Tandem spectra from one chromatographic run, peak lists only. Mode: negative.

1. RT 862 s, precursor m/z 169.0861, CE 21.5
71.0487 10
71.0632 5
71.0675 9
83.0487 6
97.0641 6
125.0594 10
125.0959 100
169.0861 39

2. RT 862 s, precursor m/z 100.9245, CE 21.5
71.0149 9
71.0181 2
100.9246 100

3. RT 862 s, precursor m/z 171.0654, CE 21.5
57.0421 5
59.0122 9
60.8903 6
109.0646 14
111.0805 7
127.0750 100
127.1118 18
171.0659 33

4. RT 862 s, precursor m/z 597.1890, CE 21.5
100.9321 20
112.9842 14
115.9193 55
158.9745 100

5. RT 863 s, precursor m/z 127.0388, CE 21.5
71.0671 81
71.0727 66
71.0759 45
83.0487 100
127.0386 85

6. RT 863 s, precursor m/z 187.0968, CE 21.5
59.0123 2
125.0959 48
126.0990 2
142.8971 5
143.8979 5
158.8921 7
159.8930 8
187.0968 100

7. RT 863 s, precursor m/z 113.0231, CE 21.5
68.9943 100

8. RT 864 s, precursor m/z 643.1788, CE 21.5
65.0582 4
68.9943 12
70.9604 23
100.9321 15
112.1108 5
112.9843 100
115.9195 57
149.1400 5
158.9744 98
301.1879 5
557.4812 6

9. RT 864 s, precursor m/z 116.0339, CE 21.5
99.9243 100
100.9246 4

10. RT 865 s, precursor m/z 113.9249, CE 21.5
59.0487 5
68.9942 100
69.9976 94
97.9297 9
113.9249 89

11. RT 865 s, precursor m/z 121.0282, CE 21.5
50.1153 2
69.8859 2
70.2724 18
94.0283 5
98.7249 2
121.0282 100

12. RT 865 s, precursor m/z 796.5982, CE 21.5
241.2170 26
287.2863 62
288.2922 20
736.5778 100
737.5853 31

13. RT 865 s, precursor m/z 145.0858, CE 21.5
83.0488 9
99.0800 6
99.9244 5
100.9322 36
101.0593 10
115.9194 100
116.9195 12
116.9270 5
145.0860 8

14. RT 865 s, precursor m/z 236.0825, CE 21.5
91.9298 25
155.1074 9
174.0090 33
176.0240 75
178.0398 100
218.9809 16
236.0826 29

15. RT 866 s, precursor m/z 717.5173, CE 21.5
140.0111 5
219.0349 4
255.2327 29
256.2364 29
257.2396 21
279.2333 63
280.2365 98
281.2393 56
282.2430 20
391.2272 10
453.2826 4
454.2881 9
455.2849 8
671.4659 14
717.5182 100

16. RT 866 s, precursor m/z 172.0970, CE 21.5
70.0510 50
70.0552 18
70.8978 9
92.8619 8
111.0801 99
129.0547 9
129.0905 9
131.1426 7
137.9937 9
172.0963 100

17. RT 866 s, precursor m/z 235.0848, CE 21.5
71.0670 39
71.0722 79
71.0756 56
89.9244 37
90.9320 52
102.9320 25
128.9846 32
145.0158 100
145.9296 25
146.9584 32
184.1152 24
202.9392 33

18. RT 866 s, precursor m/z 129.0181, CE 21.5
84.0756 15
85.0281 100
85.0640 16
99.9240 16
129.0180 64

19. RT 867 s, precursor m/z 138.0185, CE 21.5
108.0201 9
111.0075 4
112.9212 3
138.0185 100

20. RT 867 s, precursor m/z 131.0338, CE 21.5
85.0642 53
87.0435 100
99.9243 18
113.9251 75
127.8297 11
131.0334 66

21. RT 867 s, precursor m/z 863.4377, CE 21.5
72.8813 4
78.9576 5
81.0170 4
105.9544 5
270.9668 7
279.2318 6
288.9764 5
452.2741 6
453.2809 7
509.2009 12
511.2130 37
527.2064 19
533.1934 8
535.2134 13
555.2016 100
569.2194 5
579.2037 39
771.4290 68

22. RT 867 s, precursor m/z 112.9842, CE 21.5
68.9943 100
112.9843 11

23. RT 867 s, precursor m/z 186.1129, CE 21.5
125.0959 66
142.8973 3
158.8926 7
169.0860 3
186.1128 100

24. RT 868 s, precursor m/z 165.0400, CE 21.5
93.0332 5
121.0284 19
121.0644 5
149.0085 100
165.0401 54

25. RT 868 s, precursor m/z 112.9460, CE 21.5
68.9942 100

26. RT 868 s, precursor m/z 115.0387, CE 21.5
68.9942 42
71.0486 6
97.9297 10
98.0232 6
99.9243 100

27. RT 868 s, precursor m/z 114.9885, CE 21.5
59.0122 5
68.9942 45
97.9298 11
99.9244 100
114.9888 5

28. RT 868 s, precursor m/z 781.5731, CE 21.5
125.0958 4
241.2173 28
288.2926 100
735.5327 7
781.5722 83

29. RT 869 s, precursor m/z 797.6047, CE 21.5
81.9562 6
241.2170 24
288.2927 75
466.2932 6
737.5835 100

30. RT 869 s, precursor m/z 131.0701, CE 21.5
66.9203 9
81.0191 10
85.0642 44
87.0436 100
99.9242 12
113.9248 58
131.0701 79

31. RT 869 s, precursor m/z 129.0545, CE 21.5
85.0281 100
99.9243 36
101.0230 50
129.0541 37

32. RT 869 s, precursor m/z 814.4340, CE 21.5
57.0739 3
70.0202 26
92.0186 3
141.9591 4
152.9952 4
251.7412 4
255.2327 4
279.2322 7
540.2836 4
671.4637 6
694.1794 4
754.3885 30
771.3909 6
796.4144 16
814.4332 100

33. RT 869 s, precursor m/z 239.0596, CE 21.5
112.9853 4
154.0624 7
195.1385 33
223.0279 100

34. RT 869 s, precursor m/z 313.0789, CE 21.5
75.0072 100
87.9449 5
91.0207 67
118.1489 5
131.1460 5
190.0997 6
255.2328 12

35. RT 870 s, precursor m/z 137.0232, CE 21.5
70.0432 59
70.0476 61
93.0330 82
137.0230 100

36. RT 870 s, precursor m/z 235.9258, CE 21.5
91.9301 16
103.9188 13
106.8607 12
107.9253 15
139.0663 12
174.0085 22
176.0246 65
178.0395 100

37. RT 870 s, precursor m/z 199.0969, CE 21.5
88.9051 11
96.9249 18
152.9159 10
155.0701 15
155.1069 77
156.8940 17
199.0966 100

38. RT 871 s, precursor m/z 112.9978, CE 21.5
68.9942 100

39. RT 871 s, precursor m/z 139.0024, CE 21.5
71.0657 69
71.0709 82
71.0742 50
76.1047 28
77.9604 29
83.8742 30
87.9766 34
90.9374 27
111.0070 94
126.9506 34
139.0027 100

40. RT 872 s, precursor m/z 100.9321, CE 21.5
99.9243 39
100.9035 1
100.9246 27
100.9321 100
101.0229 2

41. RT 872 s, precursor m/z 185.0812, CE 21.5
97.9472 7
123.0797 13
125.0958 30
140.8987 42
141.0908 100
156.8939 62
185.0814 65

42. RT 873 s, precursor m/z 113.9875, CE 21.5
59.0485 5
68.9942 100
69.9976 86
70.0283 6
97.9300 12
113.9877 19

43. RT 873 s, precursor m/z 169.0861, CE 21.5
71.0486 8
97.0644 6
125.0597 5
125.0958 100
141.0906 4
169.0862 40

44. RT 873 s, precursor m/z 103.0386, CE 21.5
57.0330 88
59.0487 20
69.9402 100
103.0386 46

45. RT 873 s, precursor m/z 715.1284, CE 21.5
255.2328 31
256.2362 4
279.2330 100
280.2364 16
452.2787 7

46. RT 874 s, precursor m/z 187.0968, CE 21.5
125.0959 47
126.0994 2
142.8967 4
143.8979 3
158.8919 6
159.8927 8
187.0969 100

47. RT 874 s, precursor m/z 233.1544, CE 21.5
83.0482 1
97.0641 1
107.0367 1
139.1659 1
159.0650 1
169.0703 1
233.1540 100

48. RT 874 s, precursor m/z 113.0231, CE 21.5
68.9943 100

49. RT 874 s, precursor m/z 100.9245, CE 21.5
52.9788 5
71.0617 4
71.0684 17
71.0723 11
100.9246 100

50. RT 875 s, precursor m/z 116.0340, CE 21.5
73.0279 8
98.0231 6
99.9243 100
116.0339 4

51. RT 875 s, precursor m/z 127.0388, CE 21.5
71.0653 62
71.0707 67
71.0740 53
83.0488 100
127.0385 53

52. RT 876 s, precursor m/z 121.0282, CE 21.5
69.3031 66
70.4948 4
94.0282 12
97.2665 4
98.6410 4
121.0281 100

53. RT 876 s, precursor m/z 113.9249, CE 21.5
59.0487 4
63.9270 3
68.9942 80
69.9976 75
70.0287 4
97.9298 11
113.9249 100

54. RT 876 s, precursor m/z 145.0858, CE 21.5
83.0486 10
99.0801 6
100.9322 34
101.0594 13
115.9194 100
116.9193 9
116.9272 5
145.0859 10

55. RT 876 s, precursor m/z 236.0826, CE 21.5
50.0712 10
91.9299 27
103.9191 16
107.9253 12
135.9926 11
145.9288 10
174.0084 24
176.0246 62
178.0400 100
236.0837 26

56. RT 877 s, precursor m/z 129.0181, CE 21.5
56.9943 22
80.9226 25
85.0281 100
101.0230 49
129.0181 62

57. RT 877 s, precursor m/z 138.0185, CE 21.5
71.0631 4
71.0690 14
71.0729 10
94.0286 5
108.0203 12
138.0184 100

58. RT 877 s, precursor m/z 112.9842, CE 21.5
68.9942 100
112.9842 9

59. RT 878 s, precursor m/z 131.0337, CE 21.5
85.0644 26
87.0435 100
113.0229 15
113.9249 67
131.0338 45

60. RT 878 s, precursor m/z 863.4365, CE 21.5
196.0376 9
270.9666 15
271.9843 5
288.9779 9
452.2770 6
453.2829 10
509.1972 13
511.2117 45
527.2090 17
535.2106 18
551.2107 5
555.2009 100
555.2836 7
579.2012 55
696.5953 5
771.4270 72
842.6336 5
863.4349 9

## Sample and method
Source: Solanum lycopersicum
Mass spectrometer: Thermo Q Exactive Plus Orbitrap
Run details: method: C30 reversed phase, negative mode; material: roots; treatment: control (no waterlogging); extract: isopropanol/chloroform/methanol lipid extraction; strain: Moneymaker
Data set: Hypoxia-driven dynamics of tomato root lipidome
